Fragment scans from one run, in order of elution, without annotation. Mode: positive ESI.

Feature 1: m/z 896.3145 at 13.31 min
strong (>30%): 123.1165 379.1265 381.1245 401.1083 461.1297
medium (5-30%): 240.9855 242.9839 380.1298 382.1281 402.1119 403.1069 462.1330 463.1281 837.4694 838.4722
weak (<5%): 124.1200 299.2004 404.1093 456.1744 458.1728 464.1319 839.4760

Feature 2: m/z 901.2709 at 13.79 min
strong (>30%): 401.1086 403.1064 461.1296 463.1279
medium (5-30%): 123.1166 381.1251 402.1119 404.1106 462.1330 464.1313
weak (<5%): 242.9844 379.1267 380.1305 382.1280 402.2543 405.1153 458.1735 462.2748 465.1342 837.4709 838.4739

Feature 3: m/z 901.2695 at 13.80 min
strong (>30%): 401.1081 403.1064 461.1291 463.1272
medium (5-30%): 381.1244 402.1119 404.1100 462.1326 464.1307
weak (<5%): 123.1166 242.9839 379.1272 380.1300 382.1278 402.2528 405.1146 458.1724 462.2748 465.1345 837.4674 838.4713

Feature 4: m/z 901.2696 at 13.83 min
strong (>30%): 401.1082 403.1061 461.1293 463.1275
medium (5-30%): 381.1245 402.1117 404.1101 462.1328 464.1308
weak (<5%): 123.1167 242.9834 379.1265 380.1303 382.1281 405.1131 458.1730 462.2746 465.1337 837.4693

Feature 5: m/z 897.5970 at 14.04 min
strong (>30%): 472.3029
medium (5-30%): 180.1017 401.1086 426.2999 461.1292 471.3581 473.3062 474.3093
weak (<5%): 123.1163 134.0960 379.1266 381.1249 403.1064 412.2815 427.3034 448.2824 459.2714 462.1330 463.1276 471.2723

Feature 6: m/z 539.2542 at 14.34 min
strong (>30%): 479.2330 539.2534
medium (5-30%): 107.0491 361.2536 480.2366 481.0180 481.2315

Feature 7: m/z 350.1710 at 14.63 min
strong (>30%): 350.1700
medium (5-30%): 123.0801 179.1420 314.1934
weak (<5%): 91.0535 95.0856 124.0212

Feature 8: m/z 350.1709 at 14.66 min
strong (>30%): 350.1701
medium (5-30%): 123.0804 126.0369 234.1312
weak (<5%): 117.0700 124.0213 127.0442 164.0522 179.1437 192.0827 314.1942 348.2583

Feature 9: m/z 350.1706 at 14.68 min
strong (>30%): 350.1710
medium (5-30%): 91.0543 95.0853 117.0702 123.0804 124.0214 126.0374 151.0460 164.0530 179.1432 234.1310 314.1938
weak (<5%): 79.0551 97.0109 105.0700 107.0855 152.0530 166.0689 167.0755 220.1155

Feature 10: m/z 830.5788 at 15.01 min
strong (>30%): 287.2368 304.2634 424.3054 429.2609
medium (5-30%): 193.1950 288.2401 305.2667 425.3086 430.2647
weak (<5%): 83.0105 95.0490 135.0801 184.0727 269.2263 289.2434 426.3131

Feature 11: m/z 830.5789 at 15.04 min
strong (>30%): 287.2372 304.2635 424.3062 429.2614
medium (5-30%): 184.0734 193.1952 288.2402 305.2672 425.3088 430.2648
weak (<5%): 83.0104 95.0488 135.0803 194.1993 269.2259 289.2440 306.2714 426.3121

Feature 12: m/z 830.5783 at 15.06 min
strong (>30%): 287.2368 304.2638 424.3056 429.2615
medium (5-30%): 184.0735 193.1953 288.2404 305.2669 425.3098 430.2643
weak (<5%): 83.0103 95.0492 269.2253 289.2442 426.3110

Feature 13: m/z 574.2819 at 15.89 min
strong (>30%): 574.2812
medium (5-30%): 500.2512 514.2616 515.2678 516.2725
weak (<5%): 542.2560

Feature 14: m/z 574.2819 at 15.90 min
strong (>30%): 574.2804
medium (5-30%): 514.2593 515.2675 516.2686
weak (<5%): 500.2528 542.2552

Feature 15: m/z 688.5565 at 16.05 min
strong (>30%): 140.0375 362.2357
medium (5-30%): 363.2394
weak (<5%): 141.0403 142.0339 348.2203 364.2332

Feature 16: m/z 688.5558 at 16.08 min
strong (>30%): 140.0374 362.2347
medium (5-30%): 363.2384
weak (<5%): 141.0387 142.0330 348.2202 364.2331

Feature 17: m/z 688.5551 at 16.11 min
strong (>30%): 140.0373 362.2362
medium (5-30%): 348.2203 363.2387
weak (<5%): 141.0393 142.0335

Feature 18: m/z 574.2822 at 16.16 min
strong (>30%): 574.2808
medium (5-30%): 500.2525 514.2620 515.2678 516.2704 542.2552

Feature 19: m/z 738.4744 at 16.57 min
strong (>30%): 184.0731 738.4729
medium (5-30%): 125.0005 140.0374 168.0791 185.0762 362.2372 734.5758 735.5726 736.4584

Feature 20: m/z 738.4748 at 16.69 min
strong (>30%): 184.0735 738.4730
medium (5-30%): 140.0375 185.0764 362.2354 734.5720 735.5728 736.4598

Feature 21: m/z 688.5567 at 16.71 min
strong (>30%): 140.0373 362.2362
medium (5-30%): 184.0737 363.2402 686.3069
weak (<5%): 142.0333 146.0599 364.2368

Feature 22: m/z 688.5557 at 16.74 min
strong (>30%): 140.0372 362.2357
medium (5-30%): 363.2391 686.3044
weak (<5%): 141.0385 146.0600 184.0734 364.2355

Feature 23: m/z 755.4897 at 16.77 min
strong (>30%): 109.1010 149.0959 184.0732
medium (5-30%): 110.1039 121.1004 127.1112 150.0990 168.0775 179.1063 237.1496 275.1766 579.3831 580.3853 639.4033 640.4071 657.4155 658.4183 755.4882
weak (<5%): 105.0694 133.1013 145.1010 597.3939

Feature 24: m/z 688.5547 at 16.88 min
strong (>30%): 140.0374 362.2357
medium (5-30%): 363.2389
weak (<5%): 184.0742 348.2191

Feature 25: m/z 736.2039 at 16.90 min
strong (>30%): 184.0732 736.2034
medium (5-30%): 140.0372 146.0602 147.0667 148.0746 185.0761 362.2360 734.2048 734.5684
weak (<5%): 86.0965 95.0854 107.0855 109.1016 121.0652 121.1010 124.9995 135.1168 168.0778 411.9363 732.5890 733.5930

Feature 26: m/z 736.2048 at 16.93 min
strong (>30%): 184.0731
medium (5-30%): 140.0374 146.0597 185.0762 362.2352 411.9371 734.2053 734.5700 736.2037
weak (<5%): 86.0962 95.0853 107.0486 107.0852 121.0647 121.1012 124.9995 135.1161 147.0663 148.0753 409.9375 732.5884 733.5924

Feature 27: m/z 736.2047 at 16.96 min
strong (>30%): 184.0732
medium (5-30%): 140.0376 146.0599 185.0762 734.2045 734.5703 736.2043
weak (<5%): 86.0968 95.0853 109.1005 121.0645 125.0001 147.0659 148.0749 168.0783 362.2357 411.9361 413.9358 732.5890 733.5914

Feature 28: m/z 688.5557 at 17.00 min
strong (>30%): 140.0374 362.2355
medium (5-30%): 184.0727 363.2384
weak (<5%): 141.0398 142.0345 685.4301

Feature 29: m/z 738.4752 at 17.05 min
strong (>30%): 184.0732 736.2045 738.4722
medium (5-30%): 140.0376 146.0601 147.0664 185.0764 362.2354 411.9377 734.5692 735.5734 736.4581
weak (<5%): 86.0962 109.1009 121.0648

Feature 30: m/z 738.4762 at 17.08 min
strong (>30%): 184.0729 738.4729
medium (5-30%): 140.0380 146.0606 185.0762 362.2364 734.5725 735.5736 736.2035 736.4574
weak (<5%): 168.0785

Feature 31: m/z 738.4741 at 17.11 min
strong (>30%): 184.0726 738.4716
medium (5-30%): 140.0369 146.0597 168.0781 185.0758 362.2354 734.5691 735.5747 736.2027 736.5704
weak (<5%): 86.0968 736.4576

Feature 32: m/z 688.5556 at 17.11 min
strong (>30%): 140.0372 362.2354
medium (5-30%): 184.0732 363.2379 685.4225
weak (<5%): 141.0399 142.0348

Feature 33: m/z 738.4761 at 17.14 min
strong (>30%): 184.0731 738.4730
medium (5-30%): 140.0377 185.0769 362.2344 734.5702 735.5763
weak (<5%): 168.0780 736.4548

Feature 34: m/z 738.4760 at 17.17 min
strong (>30%): 184.0732 738.4728
medium (5-30%): 140.0376 168.0779 185.0768 362.2350 734.5698 735.5723 736.4547 736.5676
weak (<5%): 86.0967 121.0646 124.9998

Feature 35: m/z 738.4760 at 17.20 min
strong (>30%): 184.0733 738.4726
medium (5-30%): 140.0372 185.0770 362.2349 734.5699 735.5737 736.4565 736.5739
weak (<5%): 121.0647

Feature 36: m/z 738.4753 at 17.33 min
strong (>30%): 184.0735 738.4730
medium (5-30%): 124.9996 140.0376 185.0757 285.2435 362.2357 734.5746 735.5739 736.4596

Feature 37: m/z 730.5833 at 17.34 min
strong (>30%): 184.0731 730.5807
medium (5-30%): 104.1071 132.1016 140.0373 168.0780 362.2347 728.5252

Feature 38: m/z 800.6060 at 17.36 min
strong (>30%): 104.1069 184.0731 800.6027
medium (5-30%): 132.1018 146.9812 178.1065
weak (<5%): 86.0969 105.1104 185.0760 798.5983

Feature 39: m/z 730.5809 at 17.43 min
strong (>30%): 184.0731 730.5781
medium (5-30%): 104.1072 132.1015 140.0377 168.0785 362.2356 728.5211

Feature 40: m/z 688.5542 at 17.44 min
strong (>30%): 140.0377 362.2364
medium (5-30%): 184.0733 363.2405 685.4269
weak (<5%): 142.0335

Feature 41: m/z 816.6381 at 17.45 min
strong (>30%): 184.0733
medium (5-30%): 104.1070 816.6356
weak (<5%): 132.1022 140.0371 185.0771 814.6345

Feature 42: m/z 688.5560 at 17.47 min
strong (>30%): 140.0375 362.2358
medium (5-30%): 141.0400 184.0727 363.2393 685.4252

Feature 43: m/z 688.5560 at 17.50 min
strong (>30%): 140.0373 362.2359
medium (5-30%): 184.0733 363.2393
weak (<5%): 141.0403 685.4255

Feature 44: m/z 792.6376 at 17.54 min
strong (>30%): 184.0729
medium (5-30%): 104.1071 132.1014 185.0763 789.6174 792.6342
weak (<5%): 86.0966 124.9995 140.0379 146.9812 186.0777 788.6114 789.5222 790.6252

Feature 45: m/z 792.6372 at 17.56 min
strong (>30%): 104.1070 184.0733 792.6357
medium (5-30%): 132.1018 185.0768 789.6173
weak (<5%): 86.0969 125.0003 140.0384 146.9823 186.0788 788.6133 790.6240

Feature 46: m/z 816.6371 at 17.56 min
strong (>30%): 184.0731
medium (5-30%): 104.1068 185.0771 813.5408 814.5417 814.6259 816.6351
weak (<5%): 86.0963 121.0680 132.1012 140.0371

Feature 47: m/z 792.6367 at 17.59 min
strong (>30%): 104.1071 184.0731 792.6350
medium (5-30%): 132.1019 185.0767 789.6186
weak (<5%): 86.0964 105.1104 124.9994 140.0370 178.1083 788.6140 790.6251

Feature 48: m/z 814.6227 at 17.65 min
strong (>30%): 184.0730 814.6196
medium (5-30%): 104.1069 316.2090
weak (<5%): 132.1004 140.0372 146.9807 185.0770 811.6172 812.6152

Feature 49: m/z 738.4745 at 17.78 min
strong (>30%): 184.0731 738.4734
medium (5-30%): 140.0379 736.6088
weak (<5%): 162.0190 362.2358

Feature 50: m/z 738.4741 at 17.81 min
strong (>30%): 738.4725
medium (5-30%): 184.0733
weak (<5%): 140.0371 162.0189 185.0768 362.2357 363.2395 736.4553 736.6080

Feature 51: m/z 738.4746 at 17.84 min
strong (>30%): 738.4716
medium (5-30%): 184.0732
weak (<5%): 140.0370 162.0190 185.0765 362.2357 363.2391 736.4565 736.6071

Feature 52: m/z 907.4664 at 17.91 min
strong (>30%): 515.2445 516.2492 907.4670
medium (5-30%): 184.0729 504.2520 513.2286 514.2330 517.2528 532.2471 847.4442 848.4465 905.4464
weak (<5%): 505.2550 533.2554

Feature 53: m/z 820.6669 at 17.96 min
strong (>30%): 104.1072 184.0733 820.6675
medium (5-30%): 105.1111 132.1018 185.0766 818.5719
weak (<5%): 86.0966 178.1075 818.6483

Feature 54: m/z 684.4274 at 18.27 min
strong (>30%): 684.4246
medium (5-30%): 119.0853 140.0376 236.1491 362.2335 464.2415 472.3630 492.2390 652.3979 653.4012 666.4151 682.5587
weak (<5%): 460.2110 462.2268

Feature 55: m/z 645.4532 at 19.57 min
strong (>30%): 316.2086
medium (5-30%): 107.0855 138.0363 191.1795 232.1148 317.2114 318.2111
weak (<5%): 126.0365 166.0681 220.1147 233.1181

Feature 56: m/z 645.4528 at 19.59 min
strong (>30%): 316.2083
medium (5-30%): 138.0363 232.1144 317.2113
weak (<5%): 97.1002 107.0855 121.1004 126.0367 166.0680 191.1784 192.0828 220.1146 233.1173 318.2092

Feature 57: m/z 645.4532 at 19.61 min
strong (>30%): 316.2085
medium (5-30%): 138.0365 232.1145 317.2122 318.2068
weak (<5%): 107.0850 126.0359 166.0672 191.1790 220.1147 233.1168

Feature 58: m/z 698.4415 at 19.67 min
strong (>30%): 698.4406
medium (5-30%): 506.2536 634.3867 666.4136 667.4192

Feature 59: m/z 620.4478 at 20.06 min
strong (>30%): 316.2087
medium (5-30%): 107.0845 138.0366 232.1149 317.2116
weak (<5%): 191.1787

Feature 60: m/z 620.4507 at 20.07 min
strong (>30%): 316.2084
medium (5-30%): 107.0849 138.0361 232.1146 317.2118
weak (<5%): 191.1786 318.2123

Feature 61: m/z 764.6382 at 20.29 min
strong (>30%): 184.0726
medium (5-30%): 102.1272 185.0751 236.1480 500.3942 762.6015 764.6385

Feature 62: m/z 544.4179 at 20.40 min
strong (>30%): 316.2083 318.2235
medium (5-30%): 107.0850 126.0360 138.0365 140.0519 166.0673 191.1790 232.1143 317.2117 319.2271
weak (<5%): 95.0845 97.1003 121.1008 135.1161 220.1149 233.1173 234.1288

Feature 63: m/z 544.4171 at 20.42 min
strong (>30%): 316.2081
medium (5-30%): 107.0848 126.0368 138.0363 140.0518 191.1785 232.1145 317.2117 318.2233 319.2272
weak (<5%): 81.0692 97.1014 109.1008 121.1004 124.0211 166.0682 192.0831 220.1135 233.1187

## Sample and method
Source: Dendrilla (sponge)
Method: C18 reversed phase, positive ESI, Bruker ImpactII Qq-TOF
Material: frozen sponge tissue
Setting: Solomon Islands
Extract: dichloromethane-methanol (1:1)
Study: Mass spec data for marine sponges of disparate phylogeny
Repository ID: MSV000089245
